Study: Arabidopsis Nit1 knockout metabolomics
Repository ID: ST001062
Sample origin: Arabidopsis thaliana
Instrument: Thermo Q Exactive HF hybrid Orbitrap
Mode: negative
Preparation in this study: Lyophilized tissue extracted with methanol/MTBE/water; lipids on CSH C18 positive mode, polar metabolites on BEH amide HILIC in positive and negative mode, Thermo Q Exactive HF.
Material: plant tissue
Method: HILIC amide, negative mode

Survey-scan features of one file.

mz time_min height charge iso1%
397.089 1.35 4.4e6 1 19
88.969 1.35 7.0e6 - -
315.029 1.35 6.4e6 - -
285.019 1.35 5.8e6 - -
163.024 1.36 1.4e7 1 5
226.003 1.37 3.1e7 1 6
263.016 1.37 8.9e6 1 8
314.013 1.37 8.2e6 1 10
235.997 1.37 7.6e6 1 8
173.008 1.37 6.2e6 1 7
200.020 1.37 5.7e6 1 7
207.012 1.37 5.2e6 1 10
61.987 1.37 4.8e6 - -
186.113 1.37 4.4e6 1 9
175.024 1.37 7.2e6 1 6
350.088 1.37 7.0e6 1 19
244.061 1.37 5.2e6 1 14
211.987 1.39 8.8e6 1 5
128.982 1.39 5.0e6 1 5
205.035 1.40 6.4e6 1 7
591.173 1.42 1.7e7 1 32
61.987 1.42 5.7e6 - -
254.982 1.43 6.4e6 1 6
129.018 1.44 1.2e7 1 6
155.034 1.50 7.8e6 1 8
178.036 1.54 5.7e6 1 6
132.867 1.66 5.1e6 - -
134.864 1.68 8.3e6 - -
61.987 1.91 5.3e6 - -
129.018 1.92 4.6e6 1 6
61.987 1.96 6.3e7 - -
61.987 1.99 2.3e8 - -
61.987 2.03 3.9e8 - -
61.987 2.08 4.6e8 - -
61.987 2.09 5.2e8 - -
480.136 2.10 3.1e7 1 19
61.987 2.13 6.5e8 - -
415.100 2.15 4.7e6 1 20
61.987 2.16 7.2e8 - -
61.987 2.16 7.6e8 - -
61.987 2.20 8.3e8 - -
448.183 2.20 5.3e7 1 21
346.078 2.20 1.3e7 1 16
61.987 2.23 9.8e8 - -
186.905 2.23 4.1e6 - -
432.188 2.24 5.8e6 1 20
61.987 2.26 1.1e9 - -
63.991 2.26 8.1e6 - -
61.987 2.30 1.0e9 - -
61.987 2.35 1.2e9 - -
304.079 2.38 5.6e6 1 10
61.987 2.39 1.3e9 - -
61.987 2.44 1.2e9 - -
61.987 2.46 1.3e9 - -
274.120 2.48 5.2e6 - -
61.978 2.49 1.8e7 - -
480.136 2.49 5.4e6 1 25
61.987 2.53 1.6e9 - -
346.078 2.55 6.4e6 - -
61.987 2.56 1.4e9 - -
448.183 2.56 1.7e7 1 22
61.987 2.57 1.6e9 - -
61.986 2.60 2.6e7 - -
61.987 2.64 1.6e9 - -
336.058 2.64 5.2e6 - -
425.069 2.64 4.5e6 1 15
61.987 2.67 1.7e9 - -
61.987 2.71 1.7e9 - -
61.987 2.75 1.8e9 - -
61.987 2.77 1.8e9 - -
61.987 2.80 1.9e9 - -
62.984 2.82 8.1e6 - -
336.057 2.84 6.2e6 - -
61.987 2.85 1.8e9 - -
415.049 2.86 4.8e6 - -
61.987 2.87 1.8e9 - -
175.024 2.87 1.2e7 1 8
61.987 2.89 1.8e9 - -
61.987 2.91 1.8e9 - -
61.987 2.92 1.7e9 - -
61.987 2.95 1.8e9 - -
61.987 2.97 1.9e9 - -
61.987 2.99 1.7e9 - -
448.110 2.99 1.3e8 1 19
61.987 3.02 1.9e9 - -
61.987 3.04 1.9e9 - -
61.987 3.08 2.0e9 - -
241.899 3.11 3.2e7 1 1
195.905 3.11 1.2e7 - -
211.024 3.11 5.6e6 - -
448.183 3.12 2.0e7 1 22
146.965 3.12 1.1e7 - -
241.911 3.12 5.8e6 - -
61.987 3.13 2.0e9 - -
61.987 3.15 2.0e9 - -
61.987 3.17 2.0e9 - -
61.987 3.20 2.1e9 - -
61.987 3.25 2.1e9 - -
175.024 3.25 7.5e6 1 5
162.939 3.26 6.7e6 - -
61.987 3.27 2.1e9 - -
61.987 3.28 2.0e9 - -
61.987 3.30 2.1e9 - -
281.099 3.30 1.5e7 - -
218.103 3.32 4.3e6 - -
63.991 3.35 1.8e7 - -
61.987 3.36 2.1e9 - -
448.110 3.36 9.0e7 1 20
243.899 3.37 9.8e6 - -
241.911 3.37 6.2e6 - -
61.987 3.40 2.1e9 - -
62.984 3.41 9.6e6 - -
61.987 3.42 2.1e9 1 0
416.084 3.43 9.3e6 - -
161.913 3.43 8.1e6 - -
61.987 3.43 1.9e9 1 0
307.086 3.44 3.4e7 1 14
211.036 3.44 8.5e6 - -
154.014 3.44 6.1e6 - -
182.045 3.44 5.0e6 - -
128.034 3.46 1.2e7 1 5
385.114 3.47 9.9e6 1 17
128.034 3.51 1.0e7 - -
61.987 3.54 5.3e7 - -
61.987 3.59 3.0e7 - -
61.987 3.61 3.7e7 - -
61.987 3.66 3.0e7 - -
61.987 3.68 2.4e7 - -
399.093 3.71 9.5e6 1 19
89.023 3.71 5.1e6 - -
106.980 3.75 9.3e6 - -
128.034 3.75 8.0e6 - -
61.987 3.76 2.6e7 - -
219.044 3.76 4.9e6 - -
89.023 3.79 5.1e6 1 4
106.980 3.80 1.9e7 1 2
128.034 3.80 7.5e6 - -
89.023 3.85 4.7e6 - -
61.987 3.87 2.0e7 - -
61.987 3.91 1.8e7 - -
73.028 3.91 5.1e6 - -
61.987 3.94 2.2e7 - -
73.028 3.94 5.9e6 1 3
117.018 3.94 1.3e8 1 5
128.034 3.95 7.3e6 - -
61.987 4.00 2.1e7 - -
253.093 4.00 7.6e6 1 10
61.987 4.02 1.8e7 - -
61.987 4.11 1.3e7 - -
387.130 4.16 2.9e7 1 19
287.041 4.17 6.7e6 1 12
103.002 4.17 5.4e6 - -
111.008 4.19 5.7e6 - -
175.024 4.23 8.0e6 1 8
128.034 4.23 5.4e6 - -
71.013 4.23 5.3e6 - -
103.002 4.24 1.4e7 - -
111.008 4.24 1.3e7 - -
61.987 4.25 2.1e7 - -
112.987 4.25 1.2e7 - -
71.013 4.25 6.4e6 - -
228.051 4.25 4.5e6 1 14
226.996 4.27 7.3e7 1 7
128.034 4.27 5.2e6 - -
173.008 4.28 1.1e8 1 7
142.998 4.28 5.7e7 - -
347.026 4.28 3.9e7 1 14
129.018 4.28 3.3e7 1 6
111.008 4.28 1.7e7 1 5
365.036 4.28 1.3e7 1 14
191.019 4.28 1.1e7 1 6
71.013 4.28 7.2e6 1 4
85.028 4.28 6.9e6 1 4
145.013 4.28 5.5e6 - -
237.025 4.28 5.4e6 1 9
99.008 4.30 3.0e7 - -
219.014 4.30 1.3e7 1 8
270.946 4.32 2.5e7 1 7
103.002 4.32 2.0e7 1 3
295.031 4.32 8.0e6 1 12
207.029 4.36 3.0e7 1 11
111.008 4.38 8.7e6 - -
417.141 4.38 6.1e6 - -
61.987 4.38 1.4e7 - -
128.034 4.38 5.6e6 - -
61.987 4.41 1.7e7 - -
128.034 4.41 6.1e6 - -
134.046 4.45 8.7e6 1 6
61.987 4.46 1.2e7 - -
61.987 4.53 1.3e7 - -
61.987 4.55 1.3e7 - -
128.034 4.59 5.3e6 - -
239.077 4.64 6.3e6 1 10
128.034 4.65 5.0e6 - -
71.013 4.66 8.1e6 - -
145.013 4.67 7.0e6 - -
173.008 4.67 1.4e8 1 7
226.996 4.67 1.2e8 1 7
254.015 4.67 7.6e7 1 7
142.998 4.67 7.0e7 1 6
347.026 4.67 5.8e7 1 14
129.018 4.67 3.9e7 1 6
99.008 4.67 3.7e7 1 5
61.987 4.67 2.7e7 - -
365.036 4.67 2.1e7 1 14
111.008 4.67 2.1e7 1 5
191.019 4.67 1.5e7 1 7
219.014 4.67 1.4e7 1 8
236.005 4.67 1.0e7 1 7
85.028 4.67 8.5e6 1 5
175.024 4.67 8.2e6 1 7
237.025 4.67 6.2e6 1 8
383.047 4.67 5.4e6 1 16
83.013 4.67 4.0e6 1 3
208.985 4.67 4.0e6 1 9
112.987 4.68 1.7e7 1 5
61.987 4.75 2.2e7 - -
128.034 4.75 5.0e6 - -
237.040 4.75 4.1e6 1 10
111.008 4.78 7.9e6 - -
61.987 4.79 1.5e7 - -
476.109 4.80 9.1e7 1 20
128.034 4.80 5.3e6 - -
61.987 4.84 1.5e7 - -
111.008 4.85 5.9e6 - -
61.987 4.86 1.6e7 - -
194.103 4.90 6.8e6 - -
103.002 4.90 4.5e6 - -
112.987 4.90 4.4e6 - -
111.008 4.92 4.1e6 - -
237.040 4.93 4.7e7 1 12
121.028 4.93 2.5e7 1 7
239.077 4.93 5.4e6 1 9
128.034 4.93 4.6e6 - -
353.996 4.95 1.4e7 1 10
189.003 4.98 7.3e6 1 6
117.018 4.98 4.9e6 1 5
161.968 4.98 1.5e7 1 5
476.109 5.02 8.7e7 1 20
462.094 5.03 2.2e7 1 18
61.987 5.04 1.3e7 - -
181.013 5.04 7.9e6 1 9
295.031 5.09 8.4e6 1 10
61.987 5.10 1.4e7 - -
364.125 5.10 6.5e6 1 17
577.157 5.10 4.8e6 1 30
128.034 5.10 4.7e6 - -
87.007 5.11 7.6e6 - -
416.106 5.13 4.1e6 1 15
279.036 5.13 6.8e6 1 11
462.094 5.15 3.4e7 1 19
128.034 5.20 4.3e6 - -
341.085 5.24 1.7e7 1 12
477.064 5.27 2.2e8 1 21
96.959 5.27 9.2e6 - -
557.021 5.27 4.9e6 1 20
402.090 5.30 1.1e7 1 15
128.034 5.30 4.2e6 - -
61.987 5.30 1.4e7 - -
448.078 5.33 1.0e7 1 16
494.080 5.34 2.1e7 1 20
61.987 5.35 1.2e7 - -
61.987 5.37 1.2e7 - -
99.008 5.37 4.0e6 - -
480.064 5.46 6.1e7 1 20
96.959 5.46 5.3e6 - -
339.072 5.46 2.1e8 1 17
223.061 5.46 3.6e7 1 12
133.013 5.46 1.7e7 1 5
297.119 5.47 4.2e6 1 13
422.059 5.49 1.5e7 1 18
434.062 5.51 7.7e7 1 15
309.119 5.52 6.0e6 1 14
388.074 5.53 8.1e6 1 14
61.987 5.53 1.0e7 - -
157.036 5.54 2.5e7 1 4
319.067 5.56 6.3e6 1 14
61.987 5.57 1.2e7 - -
211.024 5.58 4.2e6 1 10
61.987 5.59 1.3e7 - -
128.034 5.59 4.3e6 1 6
309.119 5.61 9.4e6 1 14
61.987 5.64 1.2e7 - -
61.987 5.67 1.3e7 - -
254.015 5.68 2.5e7 1 8
226.996 5.69 9.7e6 1 7
96.959 5.72 5.4e6 - -
105.011 5.73 4.0e6 - -
420.046 5.74 3.9e8 1 16
105.013 5.74 4.0e6 - -
500.003 5.75 1.2e7 1 14
96.959 5.75 8.5e6 - -
841.101 5.75 5.2e6 1 34
61.987 5.82 1.4e7 - -
226.996 5.86 1.1e7 1 7
151.060 5.86 6.0e6 1 6
61.987 5.87 1.2e7 - -
339.108 5.90 4.1e6 1 18
593.152 5.92 1.2e7 1 29
149.023 5.94 5.3e6 1 9
339.072 5.95 3.2e8 1 17
223.061 5.95 1.8e8 1 12
531.099 5.95 1.2e7 1 25
679.153 5.96 3.4e7 1 34
477.064 5.99 8.1e7 1 20
96.959 5.99 1.9e7 - -
437.040 5.99 5.8e6 1 18
299.985 5.99 8.8e6 1 9
224.866 5.99 7.0e6 - -
194.927 6.01 4.2e6 - -
447.054 6.02 1.6e8 1 20
496.078 6.02 4.0e6 1 20
406.031 6.04 3.8e7 1 13
61.987 6.05 8.9e6 - -
61.987 6.07 9.5e6 - -
61.987 6.09 9.4e6 - -
61.987 6.14 1.0e7 - -
226.996 6.14 7.6e6 1 7
254.015 6.16 2.1e7 1 7
61.987 6.16 1.2e7 - -
61.987 6.18 1.1e7 - -
387.080 6.23 5.8e6 1 14
534.129 6.23 4.7e6 - -
194.049 6.23 1.9e9 1 6
389.106 6.24 1.5e8 1 14
79.956 6.24 1.7e7 - -
195.048 6.24 9.0e6 - -
386.076 6.27 4.2e7 - -
194.053 6.27 2.7e7 - -
194.056 6.27 2.3e7 1 7
432.155 6.27 5.2e6 1 21
283.104 6.28 5.5e6 1 13
128.034 6.30 4.5e6 - -
61.987 6.31 8.8e6 - -
61.987 6.33 7.9e6 - -
61.987 6.34 8.0e6 - -
663.209 6.35 4.5e6 1 29
61.987 6.40 9.6e6 - -
339.109 6.44 1.1e7 1 18
330.047 6.45 9.8e6 1 14
61.987 6.46 9.1e6 - -
254.015 6.51 1.6e7 1 7
61.987 6.51 1.1e7 - -
61.987 6.53 1.0e7 - -
285.062 6.55 6.0e6 1 13
492.104 6.59 6.5e7 1 19
99.008 6.60 5.1e6 - -
609.147 6.60 4.2e6 1 32
194.049 6.61 1.2e7 - -
191.034 6.63 1.1e7 1 11
142.998 6.63 5.0e6 - -
134.894 6.63 4.5e6 - -
339.109 6.64 1.6e7 1 18
505.136 6.65 7.4e6 1 28
226.996 6.65 1.1e8 1 7
339.072 6.65 2.4e7 1 16
343.067 6.65 1.8e7 1 16
162.838 6.65 1.3e7 1 3
160.841 6.65 1.3e7 - -
223.061 6.65 1.3e7 1 12
187.037 6.65 1.0e7 1 5
89.023 6.65 9.5e6 1 3
99.008 6.65 8.8e6 1 5
117.018 6.65 8.1e6 1 5
173.008 6.65 7.7e6 1 6
221.030 6.65 6.4e6 1 6
191.019 6.65 5.4e6 1 7
208.985 6.65 5.0e6 - -
129.018 6.65 4.5e6 1 5
301.093 6.66 1.6e7 1 14
218.030 6.66 8.8e6 1 8
61.987 6.66 7.7e6 - -
381.060 6.66 7.1e6 1 18
197.807 6.67 1.3e7 1 2
195.810 6.67 1.0e7 1 2
347.098 6.67 9.7e6 1 16
128.034 6.68 5.1e6 - -
285.062 6.68 6.9e7 1 13
227.140 6.68 9.6e6 1 11
571.131 6.68 7.7e6 1 31
631.153 6.68 5.6e6 1 31
133.050 6.72 4.8e6 1 6
141.066 6.72 4.4e6 1 7
169.040 6.74 3.1e7 1 11
296.882 6.90 2.7e7 1 5
380.844 6.90 1.5e7 1 6
212.920 6.90 1.1e7 1 3
464.805 6.90 6.8e6 1 7
548.767 6.90 4.4e6 1 8
128.958 6.91 1.9e8 1 2
128.958 7.06 5.4e6 - -
61.987 7.19 4.4e6 - -
89.023 7.21 4.5e6 - -
61.987 7.23 6.6e6 - -
255.072 7.24 5.4e6 1 9
61.987 7.25 1.4e7 - -
71.013 7.28 5.3e6 - -
61.987 7.30 3.2e7 1 0
328.107 7.30 1.2e7 1 12
160.061 7.30 8.4e6 1 6
